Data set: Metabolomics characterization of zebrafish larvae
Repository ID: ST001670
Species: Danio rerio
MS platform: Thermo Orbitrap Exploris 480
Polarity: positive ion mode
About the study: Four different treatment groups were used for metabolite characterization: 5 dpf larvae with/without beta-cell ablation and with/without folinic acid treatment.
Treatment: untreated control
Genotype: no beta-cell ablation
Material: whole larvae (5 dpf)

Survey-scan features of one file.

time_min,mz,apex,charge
9.07,174.896,7.6e5,-
9.07,330.819,1.5e5,-
9.07,274.852,1.2e5,-
9.08,376.931,1.0e5,-
9.09,196.119,2.1e5,-
9.09,178.109,9.3e4,-
9.09,312.827,8.9e4,-
9.10,408.806,2.5e5,-
9.10,329.966,1.2e5,-
9.11,318.918,7.9e5,1
9.11,610.852,7.5e5,-
9.11,334.873,5.3e5,-
9.11,568.784,5.0e5,-
9.11,416.894,4.6e5,-
9.11,278.943,4.6e5,-
9.11,231.988,4.3e5,-
9.11,862.715,4.0e5,-
9.11,708.829,3.5e5,-
9.11,652.745,3.3e5,-
9.11,310.829,3.2e5,-
9.11,745.769,3.1e5,-
9.11,612.848,3.0e5,-
9.11,332.928,2.9e5,-
9.11,400.882,2.9e5,-
9.11,746.768,2.7e5,-
9.11,498.859,2.7e5,-
9.11,432.853,2.6e5,-
9.11,750.723,2.6e5,1
9.11,192.906,2.4e5,-
9.11,662.793,2.2e5,-
9.11,221.897,2.2e5,-
9.11,688.775,2.1e5,-
9.11,456.791,2.1e5,-
9.11,392.907,2.0e5,-
9.11,388.861,2.0e5,-
9.11,488.836,2.0e5,-
9.11,180.872,2.0e5,-
9.11,739.761,1.9e5,-
9.11,806.806,1.9e5,-
9.11,737.765,1.8e5,-
9.11,586.813,1.7e5,-
9.11,77.927,1.6e5,-
9.11,702.736,1.4e5,-
9.11,693.799,1.4e5,-
9.11,828.776,1.4e5,-
9.11,182.964,1.4e5,-
9.11,670.759,1.4e5,-
9.11,410.804,1.3e5,-
9.11,376.826,1.2e5,-
9.11,446.762,1.1e5,-
9.11,893.729,1.1e5,-
9.11,308.850,8.8e4,-
9.11,194.905,8.6e4,-
9.11,490.883,8.6e4,-
9.12,332.868,7.6e5,-
9.12,121.923,4.5e5,-
9.12,321.880,3.2e5,-
9.12,517.834,3.2e5,-
9.12,689.773,3.1e5,-
9.12,236.900,2.1e5,-
9.12,694.797,2.0e5,-
9.12,96.925,2.0e5,-
9.12,848.699,2.0e5,-
9.12,796.748,2.0e5,-
9.12,793.759,1.9e5,-
9.12,787.751,1.8e5,1
9.12,163.133,1.7e5,-
9.12,841.762,1.7e5,-
9.12,792.776,1.6e5,-
9.12,338.888,1.5e5,-
9.12,646.793,1.5e5,-
9.12,336.871,1.5e5,-
9.12,500.857,1.3e5,-
9.12,532.824,1.2e5,-
9.12,814.722,1.1e5,-
9.12,865.714,1.0e5,-
9.12,766.280,9.8e4,-
9.12,294.880,9.3e4,-
9.12,618.805,9.0e4,-
9.12,716.746,8.0e4,-
9.13,306.861,6.2e5,-
9.13,206.886,4.7e5,-
9.13,276.868,4.4e5,-
9.13,420.852,3.2e5,-
9.13,358.814,2.9e5,-
9.13,224.898,2.2e5,-
9.13,647.793,1.4e5,-
9.13,843.746,1.1e5,-
9.13,686.789,1.0e5,-
9.13,694.811,9.2e4,-
9.15,402.840,6.2e5,-
9.15,404.838,2.3e5,-
9.15,305.870,2.2e5,-
9.15,752.764,1.0e5,-
9.15,857.254,9.6e4,-
9.15,584.780,8.9e4,-
9.15,112.896,8.7e4,-
9.15,126.921,8.0e4,-
9.16,315.879,6.8e5,-
9.16,696.775,6.5e5,1
9.16,322.874,6.0e5,-
9.16,518.830,5.9e5,-
9.16,502.815,4.4e5,-
9.16,794.750,4.1e5,1
9.16,714.784,3.9e5,-
9.16,74.060,3.6e5,-
9.16,864.713,3.2e5,-
9.16,100.063,3.2e5,-
9.16,234.897,2.9e5,-
9.16,511.833,2.7e5,-
9.16,584.815,2.6e5,-
9.16,319.873,2.5e5,-
9.16,83.224,2.4e5,-
9.16,611.809,2.3e5,-
9.16,707.788,2.1e5,-
9.16,570.780,2.0e5,-
9.16,752.721,1.9e5,-
9.16,687.789,1.9e5,-
9.16,738.762,1.8e5,-
9.16,785.766,1.8e5,-
9.16,413.856,1.7e5,-
9.16,317.877,1.7e5,-
9.16,690.771,1.7e5,-
9.16,654.744,1.6e5,-
9.16,334.866,1.6e5,-
9.16,177.879,1.6e5,-
9.16,360.812,1.6e5,-
9.16,836.741,1.6e5,-
9.16,697.282,1.6e5,-
9.16,238.920,1.5e5,-
9.16,572.876,1.5e5,-
9.16,709.785,1.5e5,-
9.16,805.766,1.4e5,-
9.16,236.903,1.4e5,-
9.16,762.762,1.4e5,-
9.16,611.855,1.4e5,-
9.16,474.898,1.3e5,-
9.16,595.794,1.3e5,-
9.16,415.901,1.3e5,-
9.16,791.776,1.2e5,-
9.16,858.252,1.2e5,2
9.16,844.745,1.1e5,-
9.16,767.739,1.0e5,-
9.16,602.791,1.0e5,-
9.16,877.726,9.7e4,-
9.16,472.823,9.7e4,-
9.16,80.756,9.5e4,-
9.16,201.089,9.1e4,-
9.16,513.831,8.8e4,-
9.16,307.869,8.8e4,-
9.16,747.767,8.6e4,1
9.16,754.720,7.9e4,-
9.17,728.801,7.3e5,1
9.17,616.809,7.2e5,-
9.17,826.777,6.5e5,-
9.17,609.810,4.4e5,-
9.17,486.838,4.3e5,-
9.17,695.780,3.1e5,-
9.17,812.761,3.0e5,-
9.17,79.990,2.9e5,-
9.17,596.836,2.7e5,-
9.17,376.920,2.6e5,-
9.17,786.757,2.1e5,-
9.17,768.734,1.6e5,-
9.17,863.718,1.4e5,-
9.17,780.739,1.3e5,-
9.17,736.777,1.2e5,-
9.17,894.724,1.2e5,-
9.17,842.752,1.2e5,-
9.17,516.809,1.2e5,-
9.17,598.834,1.1e5,-
9.17,696.286,1.1e5,-
9.17,807.762,1.1e5,2
9.17,760.774,1.1e5,-
9.17,884.737,1.0e5,-
9.17,669.761,9.9e4,-
9.17,684.788,9.7e4,-
9.17,288.889,8.4e4,-
9.18,179.093,3.1e5,-
9.18,197.103,2.5e5,-
9.18,743.786,1.7e5,-
9.18,506.783,1.4e5,-
9.18,835.745,1.4e5,-
9.18,885.726,1.4e5,-
9.18,860.739,1.3e5,-
9.18,554.768,1.2e5,-
9.18,604.760,1.1e5,-
9.18,670.853,1.1e5,-
9.18,866.711,1.0e5,-
9.18,717.293,9.8e4,-
9.18,239.917,9.7e4,-
9.18,787.254,9.3e4,-
9.18,173.057,8.3e4,-
9.18,208.884,8.2e4,-
9.19,892.725,1.7e5,-
9.19,83.223,1.0e5,-
9.20,81.045,4.6e5,-
9.20,432.852,2.1e5,-
9.22,136.947,4.9e5,-
9.22,332.873,3.5e5,-
9.22,125.918,1.2e5,-
9.22,280.941,1.1e5,-
9.22,138.919,1.0e5,-
9.22,136.953,8.4e4,-
9.23,136.950,1.6e5,-
9.23,111.915,1.2e5,-
9.23,159.113,1.0e5,-
9.25,214.850,2.8e5,-
9.25,87.092,1.6e5,-
9.25,278.866,1.5e5,-
9.25,376.931,1.2e5,-
9.25,694.813,9.0e4,-
9.26,114.066,6.8e5,-
9.26,122.922,9.6e4,-
9.27,850.698,1.1e5,-
9.27,274.852,1.1e5,-
9.28,96.928,5.1e5,-
9.28,682.763,9.5e4,-
9.28,320.858,9.0e4,-
9.28,250.808,8.0e4,-
9.30,278.952,2.8e5,1
9.30,72.068,7.9e4,-
9.31,294.929,1.8e5,-
9.31,330.819,1.4e5,-
9.33,176.866,7.9e4,-
9.34,280.950,8.7e4,-
9.35,250.153,3.4e5,-
9.35,125.090,9.1e4,-
9.36,120.966,6.0e5,-
9.36,104.992,8.0e4,-
9.37,356.855,2.2e5,-
9.37,454.833,1.2e5,-
9.37,402.880,8.9e4,-
9.38,114.066,5.9e5,-
9.38,274.910,4.5e5,-
9.38,276.908,1.2e5,-
9.38,594.878,1.0e5,-
9.38,288.889,1.0e5,-
9.38,260.894,9.5e4,-
9.38,211.194,8.4e4,-
9.39,156.042,4.8e5,1
9.39,212.197,4.5e5,-
9.39,340.881,3.9e5,-
9.39,384.908,3.6e5,-
9.39,162.899,3.5e5,-
9.39,496.901,3.4e5,-
9.39,196.878,2.8e5,-
9.39,482.885,1.8e5,-
9.39,438.859,1.3e5,-
9.39,262.969,1.2e5,-
9.39,298.871,9.5e4,-
9.39,564.887,9.4e4,-
9.39,326.866,9.1e4,-
9.39,498.898,9.0e4,-
9.39,342.880,8.1e4,-
9.39,386.906,8.1e4,-
9.41,258.936,5.8e5,-
9.41,78.956,5.6e5,-
9.41,480.927,5.1e5,1
9.41,562.930,3.3e5,-
9.41,466.911,2.2e5,-
9.41,164.992,2.2e5,-
9.41,158.922,1.9e5,-
9.41,422.885,1.8e5,-
9.41,578.904,1.6e5,-
9.41,103.951,1.5e5,-
9.41,282.897,1.4e5,-
9.41,548.914,1.2e5,-
9.41,272.915,1.2e5,-
9.41,504.888,1.2e5,-
9.41,244.920,1.2e5,-
9.41,216.015,1.1e5,-
9.41,310.892,1.0e5,-
9.41,260.934,9.1e4,-
9.41,326.905,9.0e4,-
9.42,324.908,5.7e5,-
9.42,368.934,5.2e5,1
9.42,180.904,2.9e5,-
9.42,406.911,2.8e5,-
9.42,246.996,1.3e5,-
9.42,586.891,1.1e5,-
9.43,450.937,3.7e5,1
9.43,266.923,1.9e5,-
9.43,106.951,1.7e5,-
9.43,488.914,1.5e5,-
9.43,644.933,1.4e5,-
9.43,146.926,1.3e5,-
9.43,204.973,8.1e4,-
9.44,546.956,6.5e5,1
9.44,628.959,3.1e5,1
9.44,532.940,2.6e5,1
9.44,710.962,1.9e5,-
9.44,614.944,1.6e5,-
9.44,570.917,1.5e5,-
9.44,376.921,1.4e5,-
9.44,262.907,1.4e5,-
9.44,244.959,1.1e5,-
9.44,696.947,1.1e5,-
9.44,652.920,1.1e5,-
9.44,734.924,9.9e4,-
9.44,234.179,8.4e4,-
9.45,502.950,1.0e5,-
9.46,228.946,1.6e5,-
9.47,612.985,7.8e5,1
9.47,188.954,6.9e5,-
9.47,390.937,6.3e5,1
9.47,164.930,6.2e5,-
9.47,516.966,5.8e5,1
9.47,694.988,4.3e5,1
9.47,554.943,4.2e5,1
9.47,472.940,4.1e5,1
9.47,598.969,4.1e5,1
9.47,212.972,3.5e5,-
9.47,702.975,3.1e5,1
9.47,87.977,2.8e5,-
9.47,442.950,2.2e5,-
9.47,404.973,2.2e5,-
9.47,680.973,2.1e5,1
9.47,776.991,2.0e5,1
9.47,294.918,1.9e5,-
9.47,91.972,1.8e5,-
9.47,718.949,1.5e5,-
9.47,575.977,1.5e5,-
9.47,344.984,1.5e5,-
9.47,762.976,1.5e5,-
9.47,329.009,1.5e5,-
9.47,458.924,1.4e5,-
9.47,328.936,1.4e5,-
9.47,540.927,1.3e5,-
9.47,858.994,1.2e5,-
9.47,420.947,1.1e5,-
9.47,622.929,1.1e5,-
9.47,251.983,1.1e5,-
9.47,567.990,1.0e5,-
9.47,146.019,9.7e4,-
9.47,726.936,9.6e4,-
9.47,328.998,9.6e4,-
9.47,576.955,9.4e4,-
9.47,583.966,9.2e4,-
9.47,778.950,8.5e4,-
9.47,704.933,7.9e4,-
9.47,608.992,7.9e4,-
9.48,538.969,7.7e5,1
9.48,582.995,7.7e5,1
9.48,240.967,5.9e5,-
9.48,620.972,5.2e5,-
9.48,664.999,4.4e5,1
9.48,761.017,4.4e5,1
9.48,278.944,3.7e5,-
9.48,231.022,2.9e5,-
9.48,313.025,2.9e5,-
9.48,636.946,2.8e5,1
9.48,524.953,2.7e5,-
9.48,247.004,2.6e5,-
9.48,256.941,2.6e5,-
9.48,178.059,2.6e5,-
9.48,246.933,2.5e5,-
9.48,747.002,2.4e5,1
9.48,332.952,2.2e5,-
9.48,606.956,2.1e5,-
9.48,843.020,2.0e5,1
9.48,262.982,2.0e5,-
9.48,322.970,1.9e5,-
9.48,200.041,1.8e5,-
9.48,486.976,1.8e5,-
9.48,526.988,1.7e5,-
9.48,688.960,1.6e5,-
9.48,516.987,1.5e5,-
9.48,829.005,1.5e5,-
9.48,519.981,1.4e5,-
9.48,568.976,1.4e5,-
9.48,784.978,1.4e5,-
9.48,534.976,1.3e5,-
9.48,770.964,1.2e5,-
9.48,800.952,1.2e5,-
9.48,560.982,1.2e5,-
9.48,844.979,1.1e5,-
9.48,338.944,1.1e5,-
9.48,395.028,1.1e5,-
9.48,496.958,1.1e5,-
9.48,616.979,1.1e5,-
9.48,786.938,1.1e5,-
9.48,866.981,1.0e5,-
9.48,477.031,1.0e5,-
9.48,390.994,9.2e4,-
9.48,792.965,8.7e4,-
9.48,578.961,8.3e4,-
9.48,86.096,8.3e4,-
9.48,587.958,8.1e4,-
9.48,732.984,8.1e4,-
9.48,344.910,8.0e4,-
9.50,808.940,8.7e4,-
9.52,142.948,2.7e5,-
9.52,228.984,1.6e5,-
9.52,227.991,1.4e5,-
9.53,149.018,5.4e5,-
9.53,250.949,4.3e5,-
9.53,104.995,3.2e5,-
9.53,360.947,2.8e5,-
9.53,353.006,2.0e5,-
